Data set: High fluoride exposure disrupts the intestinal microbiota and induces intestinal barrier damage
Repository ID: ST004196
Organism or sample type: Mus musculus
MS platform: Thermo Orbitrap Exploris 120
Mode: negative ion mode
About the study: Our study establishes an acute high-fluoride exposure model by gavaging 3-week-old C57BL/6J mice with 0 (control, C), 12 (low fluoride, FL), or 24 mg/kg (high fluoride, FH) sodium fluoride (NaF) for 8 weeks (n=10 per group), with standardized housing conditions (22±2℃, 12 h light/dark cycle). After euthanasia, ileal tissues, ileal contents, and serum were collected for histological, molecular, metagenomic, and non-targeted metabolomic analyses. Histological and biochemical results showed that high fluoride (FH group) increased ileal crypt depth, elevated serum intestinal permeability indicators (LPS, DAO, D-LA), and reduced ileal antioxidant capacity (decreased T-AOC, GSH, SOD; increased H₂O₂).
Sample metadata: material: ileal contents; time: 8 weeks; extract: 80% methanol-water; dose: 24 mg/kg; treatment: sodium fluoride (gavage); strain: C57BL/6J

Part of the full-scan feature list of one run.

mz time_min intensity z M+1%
279.7665 5.16 8.7e5 1 20
281.2480 5.16 6.4e5 1 22
861.5878 5.16 4.8e5 1 60
563.2304 5.17 2.9e6 1 39
405.2637 5.17 2.6e6 1 25
779.5458 5.17 1.6e6 1 54
524.2316 5.17 1.6e6 1 20
509.3110 5.17 1.2e6 1 28
481.2804 5.17 1.2e6 - -
389.2685 5.17 1.1e6 1 29
511.2725 5.17 1.0e6 - -
853.5822 5.17 4.6e5 1 69
537.1994 5.17 4.4e5 - -
581.3323 5.18 4.8e5 1 35
345.1826 5.18 4.3e5 - -
500.2854 5.18 4.2e5 - -
526.2466 5.18 2.8e6 1 32
442.0891 5.18 7.4e5 - -
227.1073 5.18 7.2e5 - -
496.2817 5.18 5.7e5 - -
462.2960 5.18 5.7e5 - -
411.3331 5.19 2.3e6 1 24
489.3193 5.19 6.0e5 1 40
625.3944 5.19 4.4e5 - -
415.1787 5.19 3.8e6 1 25
647.3786 5.19 1.1e6 1 47
520.3633 5.19 7.3e5 1 33
651.3736 5.19 5.7e5 1 43
583.3481 5.19 5.1e5 1 34
568.3606 5.19 4.2e5 - -
345.2096 5.20 9.6e5 1 22
589.2828 5.20 8.6e5 - -
477.3217 5.20 6.0e5 1 35
501.3227 5.20 4.8e5 1 31
429.1781 5.20 4.3e5 - -
513.2891 5.21 1.3e6 - -
479.3372 5.21 9.7e5 1 34
690.3306 5.21 8.6e5 - -
400.1468 5.21 1.2e6 - -
512.2999 5.21 4.3e5 - -
